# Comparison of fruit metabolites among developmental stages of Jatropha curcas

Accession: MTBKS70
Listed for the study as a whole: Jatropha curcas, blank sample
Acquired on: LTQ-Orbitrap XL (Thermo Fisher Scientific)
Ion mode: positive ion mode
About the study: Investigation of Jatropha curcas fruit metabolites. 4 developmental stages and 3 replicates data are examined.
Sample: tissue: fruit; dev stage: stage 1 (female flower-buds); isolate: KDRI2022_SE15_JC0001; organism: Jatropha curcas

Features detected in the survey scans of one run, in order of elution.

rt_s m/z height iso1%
1392 1099.366 1.0e5 44
1392 257.554 9.8e4 26
1392 572.379 8.6e4 28
1393 1013.292 8.0e5 53
1393 505.092 1.5e5 24
1393 339.107 1.3e5 15
1393 1087.293 7.9e4 -
1395 1029.287 9.7e4 66
1395 209.117 8.3e4 -
1397 305.065 5.6e5 19
1397 494.259 8.5e4 -
1398 348.203 1.2e5 -
1398 377.180 9.0e4 -
1398 1027.977 8.1e4 67
1400 227.164 1.2e5 -
1400 512.244 9.5e4 63
1400 587.139 8.5e4 -
1402 601.253 1.8e5 28
1404 547.144 1.7e5 27
1405 815.093 2.2e5 37
1405 216.159 1.9e5 -
1405 605.113 1.1e5 33
1405 1002.142 9.1e4 41
1407 851.218 2.3e5 54
1407 424.217 8.4e4 -
1409 317.065 2.4e5 22
1409 1131.079 8.3e4 -
1409 501.100 8.0e4 -
1413 333.191 5.5e5 16
1413 461.108 2.1e5 17
1413 378.248 2.0e5 16
1413 355.172 1.7e5 15
1413 171.138 1.6e5 -
1413 533.201 8.1e4 -
1417 407.191 2.0e5 20
1417 587.103 1.8e5 28
1417 331.154 1.3e5 33
1417 361.164 1.1e5 -
1417 285.169 7.9e4 -
1419 163.075 1.8e5 13
1419 251.185 8.6e4 -
1419 131.049 8.0e4 -
1421 521.129 2.1e5 28
1423 509.129 7.9e5 25
1425 293.102 7.9e4 -
1426 211.169 2.6e5 -
1428 209.154 3.6e5 13
1428 473.066 1.8e5 21
1428 264.544 1.5e5 28
1428 487.063 8.1e4 -
1430 471.089 2.3e5 18
1430 272.530 1.1e5 34
1430 491.118 1.1e5 29
1433 682.161 3.8e5 35
1433 575.139 2.4e5 30
1433 209.117 9.7e4 -
1435 331.154 9.4e4 -
1435 451.123 9.1e4 -
1435 289.070 9.1e4 -
1437 441.081 1.4e5 -
1439 647.124 9.4e4 30
1443 940.141 6.5e5 45
1443 289.164 1.9e5 -
1445 435.128 4.6e5 20
1445 885.377 2.4e5 53
1445 165.054 1.5e5 -
1445 446.201 1.4e5 26
1445 411.164 9.6e4 -
1445 276.044 8.6e4 26
1445 225.088 8.5e4 -
1447 295.102 2.3e5 13
1447 279.180 1.2e5 -
1447 411.222 1.1e5 -
1447 433.204 8.3e4 -
1449 565.133 1.2e5 27
1449 426.194 9.7e4 -
1452 289.070 2.2e5 17
1452 451.123 1.9e5 21
1454 366.175 2.7e5 19
1456 299.076 1.7e5 14
1458 586.119 1.2e5 26
1460 811.062 3.3e5 41
1460 998.110 1.3e5 37
1460 718.252 8.7e4 42
1462 813.375 7.3e5 42
1462 477.154 6.4e5 23
1462 348.129 4.6e5 15
1462 223.073 4.3e5 19
1462 269.138 4.1e5 12
1462 127.039 4.1e5 -
1462 163.060 3.9e5 7
1462 445.147 3.4e5 21
1462 407.191 3.1e5 17
1462 837.333 3.0e5 39
1462 452.249 2.7e5 23
1462 371.170 2.6e5 21
1462 713.286 2.4e5 32
1462 271.081 2.4e5 12
1462 231.059 2.1e5 15
1462 461.110 1.7e5 22
1462 145.050 1.7e5 -
1462 426.164 1.6e5 39
1462 637.250 1.6e5 38
1462 1013.507 1.3e5 95
1462 215.084 1.2e5 -
1462 835.357 1.2e5 -
1462 438.233 1.1e5 -
1462 434.150 9.4e4 38
1462 629.256 8.5e4 -
1462 451.155 7.9e4 34
1463 684.286 1.5e5 43
1467 305.065 8.4e5 14
1467 851.218 1.1e5 38
1467 221.022 1.0e5 -
1469 585.123 6.5e5 35
1469 207.101 2.1e5 -
1469 548.233 1.4e5 -
1469 725.186 1.4e5 30
1469 484.267 9.3e4 22
1469 138.055 8.4e4 -
1471 275.091 3.0e5 -
1471 185.081 2.2e5 -
1471 577.134 1.3e5 34
1475 774.151 5.2e5 36
1475 494.259 9.5e4 -
1475 718.252 8.8e4 -
1477 813.114 2.3e5 36
1477 199.029 1.7e5 8
1477 288.253 1.5e5 -
1477 1000.162 9.8e4 45
1479 225.076 1.4e5 -
1480 177.034 2.6e5 -
1482 401.086 1.6e5 22
1482 439.069 1.2e5 -
1482 323.106 9.9e4 -
1484 665.134 3.4e5 33
1484 647.123 2.1e5 29
1484 628.317 9.7e4 -
1486 373.149 1.2e5 -
1488 275.091 6.3e5 14
1488 323.221 5.7e5 19
1490 617.113 4.0e5 29
1490 435.128 2.3e5 24
1490 466.264 1.6e5 21
1490 804.161 1.2e5 35
1490 195.065 8.5e4 -
1492 320.206 2.3e5 15
1492 739.113 1.9e5 37
1492 325.162 1.3e5 -
1494 433.112 4.3e5 23
1496 429.081 2.2e5 23
1496 753.093 2.0e5 35
1496 940.141 1.1e5 38
1496 459.295 8.9e4 -
1496 661.415 8.3e4 28
1498 570.340 1.9e5 29
1499 400.139 1.1e5 -
1501 262.180 1.8e5 15
1501 319.045 1.4e5 17
1503 488.240 9.8e4 22
1503 110.020 8.4e4 -
1505 410.193 1.9e5 21
1505 491.285 9.4e4 34
1507 535.217 1.3e5 30
1507 417.118 1.2e5 22
1509 435.128 2.4e5 22
1509 439.069 1.3e5 -
1509 273.075 1.3e5 -
1509 182.985 8.3e4 -
1511 517.264 1.7e5 26
1514 699.155 8.0e4 29
1516 613.155 1.7e5 33
1518 343.154 3.4e5 19
1518 582.254 1.5e5 24
1520 239.200 5.2e5 16
1520 401.253 5.0e5 21
1520 221.190 4.3e5 17
1520 285.169 3.8e5 13
1520 143.107 3.6e5 -
1520 209.117 2.9e5 13
1520 441.245 2.2e5 19
1520 245.138 1.5e5 -
1520 443.221 1.4e5 31
1520 465.211 1.1e5 -
1520 320.206 1.1e5 -
1522 563.154 1.6e5 34
1524 580.332 2.0e5 27
1526 993.192 1.0e5 54
1526 527.165 7.9e4 -
1528 153.127 2.4e5 10
1528 605.280 1.5e5 -
1528 507.316 1.2e5 27
1530 499.214 3.4e5 23
1530 834.171 3.1e5 38
1530 307.102 2.6e5 13
1530 459.222 1.1e5 -
1530 515.188 9.2e4 -
1532 813.113 1.6e5 37
1532 539.245 7.9e4 -
1538 447.092 4.6e5 22
